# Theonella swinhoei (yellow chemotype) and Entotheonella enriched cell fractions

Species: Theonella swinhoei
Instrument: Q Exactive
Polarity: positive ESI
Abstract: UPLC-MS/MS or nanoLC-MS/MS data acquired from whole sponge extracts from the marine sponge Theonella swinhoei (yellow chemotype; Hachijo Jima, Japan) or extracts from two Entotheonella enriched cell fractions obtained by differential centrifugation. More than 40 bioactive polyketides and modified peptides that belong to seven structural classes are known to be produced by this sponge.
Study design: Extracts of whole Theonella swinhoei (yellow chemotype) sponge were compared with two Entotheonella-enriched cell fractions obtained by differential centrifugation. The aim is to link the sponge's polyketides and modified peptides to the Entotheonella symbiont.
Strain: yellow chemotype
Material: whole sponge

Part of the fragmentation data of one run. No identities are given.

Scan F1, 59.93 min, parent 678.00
147.1169 3
149.0236 16
149.1328 5
157.1224 42
158.1255 3
159.1378 7
173.1179 3
173.1326 3
175.1330 100
176.1363 11
177.1641 3
197.0810 27
215.1637 3
227.2008 7
231.1591 3
233.1744 47
234.1780 8
247.2054 6
249.1489 3
251.1849 7
278.2834 6
284.2947 3
291.2175 9
299.0623 3
309.2268 7
367.2681 5
389.2527 3
425.3110 3
439.2030 17
447.2930 7
495.2653 98
505.3324 9
551.3281 53
563.3765 9
607.3932 14
621.4172 9

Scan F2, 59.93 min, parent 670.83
149.0233 26
149.1324 12
151.1482 17
157.1224 17
163.1482 10
165.1639 19
175.1328 45
176.1363 4
177.1637 20
178.1671 8
179.1796 15
189.1636 7
191.1793 13
205.1952 24
206.1982 6
227.2004 24
233.1745 23
259.2418 20
260.2453 19
261.2574 53
262.2607 14
263.2732 5
285.0099 7
291.2162 5
299.0608 8
355.0699 6
359.0273 6
361.0255 4
362.2768 5
363.2890 100
364.2925 55
365.2976 14
543.3961 6
650.5187 7
651.5328 15
652.5375 8

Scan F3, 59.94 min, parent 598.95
133.0861 3
135.1170 7
137.1325 9
149.0233 17
149.1324 4
151.1481 6
157.1222 19
159.1382 4
165.1638 4
175.1329 40
176.1362 4
219.2107 5
233.1746 18
233.2260 3
255.2324 3
271.2628 3
291.2158 3
299.2570 4
309.2255 3
311.2581 14
312.2610 3
313.2733 63
314.2767 8
325.2735 21
326.2759 6
327.2890 100
328.2921 16
339.2898 3
367.2684 3
413.2647 3
447.2943 3
505.3344 4
563.3808 3
563.5030 43
564.5058 20
565.5181 37

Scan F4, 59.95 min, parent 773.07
175.1329 21
176.1358 2
184.0734 100
185.0770 3
233.1746 12
291.2164 2
299.0617 2
301.1402 2
383.2032 4
413.2659 7
414.2689 3

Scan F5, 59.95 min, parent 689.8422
149.0234 36
149.1327 7
150.0269 6
151.1483 8
157.1224 40
159.1379 10
163.1481 5
165.1637 10
175.1330 100
176.1365 13
177.1638 5
179.1797 10
184.0732 19
191.1794 6
193.1954 6
205.1951 6
227.2005 34
233.1747 47
234.1783 7
251.1852 6
255.2320 7
261.2577 14
262.2625 10
263.2719 8
284.2949 16
291.2163 9
301.1414 10
309.2263 5
363.2889 30
364.2922 18
365.3002 10
413.2666 11
505.3349 5
563.3782 6
621.4181 7
679.4566 5

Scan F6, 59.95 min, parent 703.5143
149.0233 52
150.0272 6
157.1223 37
158.1256 6
159.1383 10
173.1171 5
175.1329 100
176.1362 12
184.0734 8
215.1637 4
227.2001 10
233.1746 49
234.1777 9
251.1847 6
285.0088 6
291.2153 12
299.0614 10
299.2574 31
300.2605 6
309.2266 7
312.3259 66
313.2731 5
313.3288 17
349.2584 6
355.0697 5
359.0290 8
367.2675 6
389.2513 5
447.2922 11
462.3721 29
463.3775 7
505.3340 9
563.3760 10
621.4180 11
679.4589 15
680.4583 5

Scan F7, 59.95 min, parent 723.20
157.1224 42
158.1258 4
159.1382 12
171.1380 3
173.1178 7
175.1329 100
176.1364 10
184.0734 37
199.1689 11
215.1634 3
227.1998 17
233.1748 44
234.1788 6
251.1861 5
255.2321 6
291.2133 10
299.0617 5
309.2275 4
313.2734 5
349.2579 3
367.2681 7
413.2682 7
439.2065 5
447.2943 6
463.3779 5
472.3998 4
474.4149 43
486.4149 74
487.4161 9
495.2637 17
496.2733 7
505.3379 6
551.3318 9
563.3806 7
621.4205 6
679.4562 9

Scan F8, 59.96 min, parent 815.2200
221.0841 16
222.0845 3
223.0633 6
225.0429 28
226.0434 4
227.0219 4
239.0948 48
240.0957 9
266.9984 5
268.9775 11
281.0506 11
283.0284 6
285.0093 92
286.0095 20
287.0072 6
299.0614 100
300.0617 23
301.0598 8
303.0199 3
324.9857 3
341.0173 3
342.9940 3
343.3355 4
344.9760 27
345.9759 7
346.9742 3
355.0694 58
356.0703 19
357.0682 8
359.0279 37
360.0288 9
361.0267 4
400.9840 6
415.0357 6
418.9951 12
419.9948 5

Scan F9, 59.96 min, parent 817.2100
221.0842 16
222.0849 5
223.0630 8
225.0427 36
226.0427 7
227.0202 5
239.0947 53
240.0948 14
241.0915 6
266.9983 4
268.9773 12
269.9781 4
281.0506 11
283.0271 6
285.0092 96
286.0096 31
287.0068 18
288.0068 4
299.0614 100
300.0619 33
301.0589 21
324.9870 4
344.9755 27
345.9748 9
346.9750 7
355.0694 57
356.0699 26
357.0679 15
359.0278 35
360.0287 13
361.0270 11
400.9854 6
413.2650 14
415.0374 5
418.9954 10
419.9957 6

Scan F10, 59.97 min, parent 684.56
149.0234 19
149.1325 9
151.1483 10
157.1223 10
163.1480 8
165.1637 12
167.0337 2
175.1330 25
176.1363 2
177.1638 61
178.1669 8
179.1796 10
189.1638 23
190.1669 3
191.1796 7
203.1795 3
205.1950 18
225.0427 2
233.1747 11
259.2419 75
260.2454 15
261.2574 41
262.2611 5
285.0090 3
291.2155 3
359.0279 6
361.2731 17
362.2762 5
363.2890 100
364.2927 18
391.2838 4
446.3850 2
555.3970 4
649.5186 18
650.5222 10
651.5289 7

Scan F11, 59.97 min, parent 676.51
149.0233 19
149.1328 8
157.1225 43
158.1259 5
159.1380 9
161.1326 2
173.1174 6
175.1330 100
176.1366 10
177.1630 6
183.0650 2
184.0736 2
193.1436 2
197.0809 41
215.1642 2
227.1998 5
233.1532 3
233.1748 48
234.1773 6
247.2057 3
251.1851 5
255.2320 2
284.2946 6
291.2177 9
299.0631 3
309.2268 5
349.2579 2
367.2685 6
389.2531 4
407.3011 2
425.3107 2
447.2903 10
505.3331 7
506.3337 2
563.3777 6
621.4188 10

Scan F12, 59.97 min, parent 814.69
168.0371 3
175.1331 2
184.0733 5
221.0842 16
223.0635 8
225.0428 26
226.0429 3
227.0217 4
239.0948 47
240.0954 7
266.9987 4
268.9780 11
281.0507 10
283.0301 6
285.0094 92
286.0098 18
287.0079 4
299.0614 100
300.0621 19
301.0605 4
303.0211 3
324.9853 3
341.0176 4
342.9962 3
343.3357 5
344.9762 25
345.9772 6
355.0695 60
356.0702 16
357.0670 3
359.0281 34
360.0282 8
400.9847 5
415.0374 5
418.9951 11
419.9950 3

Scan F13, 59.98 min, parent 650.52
135.1169 69
136.1201 9
137.1324 4
145.0495 6
149.0233 6
149.1326 15
151.1482 9
157.1223 32
159.1376 3
163.1482 9
165.1636 12
175.1330 56
176.1361 4
177.1637 20
178.1674 4
179.1794 9
189.1630 8
191.1791 14
203.1793 4
205.1951 10
233.1747 28
259.2417 78
260.2451 20
261.2577 25
262.2609 4
269.2252 6
287.2359 4
361.2698 3
363.2891 66
364.2919 16
391.2314 3
391.2836 100
392.2890 32
393.2911 5
405.2991 5
650.5227 78

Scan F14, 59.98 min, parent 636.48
133.0861 5
137.1069 5
149.0234 28
157.1224 40
158.1257 2
159.1380 8
167.0340 3
171.1015 7
173.1174 7
175.1329 100
176.1362 9
199.1691 5
215.1640 5
227.2007 6
231.1595 4
233.1531 2
233.1747 41
234.1777 4
251.1853 7
291.2137 8
309.2272 7
313.2750 2
337.2727 3
339.2895 7
367.2687 6
413.2640 6
425.3109 4
447.2914 5
601.5201 5
602.5121 4

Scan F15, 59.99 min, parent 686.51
189.1638 14
190.1667 2
191.1798 8
203.1794 2
205.1952 19
206.1980 3
233.1749 10
259.2419 60
260.2451 17
261.2574 47
262.2609 11
263.2700 3
291.2158 3
359.0280 3
361.2733 13
362.2771 5
363.2889 100
364.2923 29
365.2987 5
391.2827 2
555.3959 4
649.5190 16
650.5220 12
651.5318 11
652.5413 4

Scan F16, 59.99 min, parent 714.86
149.0233 41
150.0270 3
157.1223 38
159.1171 3
159.1378 9
173.1182 3
175.1329 100
176.1364 11
187.0753 4
193.1435 3
205.1950 4
215.1637 4
227.1794 3
227.2002 27
233.1747 46
234.1777 8
251.1847 6
285.1846 9
291.2161 10
303.1957 3
309.2271 3
363.2890 2
367.2687 7
385.2938 2
389.2502 3
425.3084 4
447.2895 6
460.3998 3
474.4171 16
475.4196 6
505.3343 6
539.4286 4
563.3750 8
621.4142 6
679.4597 7
712.6385 8

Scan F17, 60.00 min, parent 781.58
167.0339 8
175.1330 34
176.1362 3
177.1638 2
184.0732 7
225.0420 2
227.2005 16
228.2037 3
233.1747 17
255.2319 10
256.2343 3
281.1724 4
291.2165 3
301.1410 12
307.2624 3
341.3042 5
367.2692 2
393.2974 100
413.2661 49
563.3762 3
621.4201 2
679.4589 4
737.5024 3

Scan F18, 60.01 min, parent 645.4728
135.1169 3
137.1328 2
145.1014 2
149.0235 20
149.1324 3
157.1223 42
158.1260 3
159.1382 9
173.1177 4
173.1326 6
175.1329 100
176.1363 11
177.0553 3
177.1637 3
215.1634 2
227.2000 15
233.1746 38
234.1783 4
256.2634 7
259.2426 2
291.2162 3
309.2273 6
313.2736 16
314.2776 3
361.2732 4
362.1418 3
367.2687 3
389.2516 6
413.2656 3
447.2923 9
505.3344 10
506.3330 2
563.3745 11
564.3831 3
621.4197 14
622.4238 3

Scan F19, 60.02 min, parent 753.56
157.1224 38
158.1259 4
159.1382 8
173.1172 5
175.1330 100
176.1364 11
177.1638 5
184.0737 7
199.1694 5
212.1027 4
215.1635 6
227.2006 64
228.2041 12
233.1748 48
234.1772 7
251.1857 6
255.2316 5
291.2162 12
299.0618 4
307.2623 4
309.2271 8
313.2744 7
349.2574 4
367.2689 8
389.2515 9
393.2969 5
413.2655 5
425.3105 5
447.2947 10
487.2162 3
505.3362 10
563.3757 11
621.4210 8
622.4202 4
679.4577 10
737.5029 10

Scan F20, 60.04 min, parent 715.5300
149.0234 39
149.1326 3
157.1223 41
158.1257 5
159.1170 3
159.1382 11
167.0342 3
173.1182 5
175.1330 100
176.1363 8
177.1639 2
184.0737 2
187.0753 7
227.2004 30
228.2051 5
233.1531 3
233.1747 42
234.1780 8
251.1852 7
257.1888 3
285.1845 8
291.2160 8
299.0610 3
309.2265 6
363.2888 5
367.2692 6
385.2924 5
389.2496 3
425.3098 3
479.2356 3
505.3324 6
549.3134 5
563.3759 6
605.3744 20
621.4166 7
679.4611 9

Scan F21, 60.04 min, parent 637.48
133.0860 7
135.1169 2
137.1068 2
149.0234 30
157.1223 39
158.1257 6
159.1377 10
167.0336 3
171.1022 8
173.1173 5
175.1330 100
176.1366 9
189.1114 3
193.1435 2
199.1693 3
215.1634 2
227.2004 5
231.1594 7
233.1745 46
234.1784 7
251.1847 6
291.2169 8
309.2264 6
337.2743 3
339.2888 6
349.2609 3
367.2682 6
389.2517 6
413.2664 5
425.3098 5
447.2914 7
505.3345 8
563.3728 8
601.5186 6
621.4168 7

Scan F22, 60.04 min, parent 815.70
168.0372 6
175.1331 7
175.1483 5
184.0734 11
221.0842 15
223.0636 18
225.0431 37
226.0429 7
227.0222 6
239.0949 51
240.0964 11
266.9990 5
268.9779 12
281.0502 12
283.0312 5
285.0095 86
286.0100 23
287.0079 9
299.0615 100
300.0621 27
301.0595 10
342.9965 5
343.3358 15
344.3393 5
344.9759 25
345.9774 7
355.0697 57
356.0709 21
357.0691 9
359.0283 36
360.0291 9
361.0267 4
361.3463 9
400.9847 6
415.0361 4
418.9956 11

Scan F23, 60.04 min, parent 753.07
157.1224 40
158.1258 4
159.1379 10
173.1175 5
175.1330 100
176.1365 9
177.1637 3
184.0735 8
187.0753 4
199.1691 5
215.1641 5
225.0423 3
227.2005 66
228.2043 11
231.1591 4
233.1745 54
234.1777 8
251.1855 6
255.2317 4
291.2165 10
307.2619 3
309.2276 7
313.2734 6
349.2586 4
367.2694 7
389.2508 4
393.2981 4
413.2663 5
425.3111 5
447.2920 4
505.3342 6
563.3747 3
621.4174 6
679.4583 4

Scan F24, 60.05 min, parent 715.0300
149.0233 40
149.1328 4
157.1224 38
159.1169 4
159.1378 12
163.1484 2
167.0336 5
173.1176 6
175.1330 100
176.1367 9
177.1637 2
187.0758 10
187.1116 2
215.1633 4
227.2003 30
233.1747 45
234.1782 6
251.1851 6
285.1844 8
291.2162 9
309.2285 8
310.3115 3
349.2574 5
367.2697 9
385.2943 6
389.2501 6
447.2912 6
460.3984 6
474.4181 8
475.4179 4
505.3335 9
563.3757 7
605.3746 11
621.4232 8
679.4581 7
712.6405 5

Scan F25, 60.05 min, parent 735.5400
157.1225 22
158.1257 3
159.1379 5
167.0341 9
173.1176 3
174.9923 17
175.1331 60
176.1360 6
176.9893 5
184.0735 100
185.0770 7
227.2005 31
228.2040 4
233.1746 28
234.1777 4
251.0000 9
251.1856 3
252.9973 6
255.2326 13
291.2163 6
307.2625 3
309.2270 4
313.2730 5
367.2682 3
447.2921 3
479.2326 3
496.4375 5
505.3334 3
510.4539 8
511.4548 3
549.3132 3
563.3748 3
605.3748 18
606.3799 10
621.4177 4
679.4594 4

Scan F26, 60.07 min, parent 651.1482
135.1169 58
136.1204 10
137.1327 7
145.0495 11
149.0233 17
149.1324 15
151.1483 11
157.1224 41
159.1382 13
163.1481 11
165.1638 11
171.1373 8
175.1329 100
176.1369 15
177.1640 24
179.1797 7
191.1794 11
205.1956 11
227.2010 12
233.1748 45
251.1846 8
259.2420 71
260.2454 17
261.2576 28
269.2255 7
287.2360 7
291.2164 9
309.2269 7
363.2893 58
364.2911 16
367.2680 7
391.2841 90
392.2876 37
447.2926 7
621.4167 6
649.5187 93

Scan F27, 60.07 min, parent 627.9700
133.0861 5
145.1021 2
149.0234 92
150.0271 5
157.1224 47
158.1259 5
159.1380 11
167.0341 14
175.1330 100
176.1361 13
177.0548 3
223.0645 3
227.2006 100
228.2037 11
232.1143 2
233.1748 42
234.1783 4
239.0903 3
283.2617 3
285.0084 5
291.2158 4
299.0612 4
301.1413 3
309.2259 4
313.2738 11
325.2764 3
327.2882 4
339.2877 3
355.0704 9
367.2683 8
389.2501 4
413.2671 8
447.2905 10
505.3349 5
563.3768 4
621.4170 8

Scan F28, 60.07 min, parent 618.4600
133.0861 4
135.1169 2
137.1074 2
149.0232 4
157.1224 36
159.1381 8
173.1173 4
175.1330 100
176.1363 9
199.1688 2
227.1999 10
228.2314 3
229.1405 3
233.1747 42
234.1769 3
291.2170 5
292.2255 2
309.2268 4
313.2743 3
367.2711 3
426.3166 3
447.2906 4
563.3765 5
574.5547 3

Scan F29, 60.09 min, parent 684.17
149.0234 22
149.1326 9
151.1481 11
157.1225 12
159.1380 3
163.1483 7
165.1639 10
167.0342 3
175.1330 33
177.1639 46
178.1672 5
179.1796 8
189.1638 16
191.1794 6
205.1953 20
233.1747 12
259.2420 61
260.2451 11
261.2576 44
262.2602 3
355.0703 3
359.0276 7
361.2737 14
362.2771 4
363.2892 100
364.2925 16
391.2843 4
446.3850 4
496.2690 7
497.2725 4
552.3313 3
555.3959 4
557.4122 4
649.5193 14
650.5222 8
651.5309 9

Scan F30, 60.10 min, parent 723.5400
157.1223 45
159.1380 8
171.1381 5
173.1171 6
175.1329 100
176.1364 13
184.0734 18
199.1689 10
227.2009 12
228.2041 2
231.1585 2
233.1746 48
234.1779 7
247.2051 4
251.1853 6
255.2311 7
291.2129 9
309.2267 6
313.2729 4
349.2565 2
367.2681 7
389.2504 5
413.2629 5
425.3104 2
447.2949 7
474.4156 46
475.4193 12
486.4157 31
487.4185 7
495.2661 14
496.2679 5
505.3315 8
551.3313 7
563.3753 9
621.4202 9
679.4600 6
